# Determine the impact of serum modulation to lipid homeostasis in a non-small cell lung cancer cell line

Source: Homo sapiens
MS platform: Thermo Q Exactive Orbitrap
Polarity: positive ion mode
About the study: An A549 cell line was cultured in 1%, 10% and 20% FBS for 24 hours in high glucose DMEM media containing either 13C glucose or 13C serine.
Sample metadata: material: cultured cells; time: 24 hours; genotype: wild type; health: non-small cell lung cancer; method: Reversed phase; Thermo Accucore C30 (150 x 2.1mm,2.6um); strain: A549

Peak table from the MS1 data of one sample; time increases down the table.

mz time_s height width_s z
946.785 1374 4.1e5 9 1
951.803 1374 2.3e5 8 -
996.800 1374 3.7e5 7 -
999.811 1374 2.4e5 9 -
796.739 1376 4.2e5 6 1
806.722 1378 1.7e5 18 -
770.722 1378 1.3e5 5 1
380.241 1380 1.4e5 229 -
972.801 1380 3.0e5 9 1
573.570 1381 1.4e5 24 -
269.153 1381 1.2e5 183 -
871.757 1383 1.4e5 8 -
900.782 1383 2.1e5 18 -
885.803 1384 1.1e5 9 1
896.769 1384 5.5e5 17 1
870.754 1384 2.2e5 9 -
909.812 1384 1.9e5 18 -
939.803 1384 1.3e5 8 -
934.785 1385 2.2e5 7 1
937.795 1386 2.6e5 8 1
1025.835 1386 1.3e5 8 -
871.837 1387 4.0e5 17 -
870.834 1387 2.3e5 15 -
845.822 1387 7.7e5 12 -
863.811 1387 5.3e5 16 -
842.812 1387 4.0e5 10 -
840.805 1387 3.5e5 11 -
825.755 1387 3.4e5 10 1
911.779 1387 2.7e5 8 1
859.869 1387 2.6e5 13 -
908.769 1387 2.3e5 10 1
879.864 1387 2.1e5 14 1
921.813 1387 1.3e5 9 1
919.805 1387 1.2e5 9 -
840.745 1387 1.2e5 12 -
838.736 1388 1.2e5 10 -
836.731 1388 1.1e5 9 -
801.745 1388 1.6e5 8 -
835.789 1389 1.0e6 10 1
833.782 1389 9.3e5 11 1
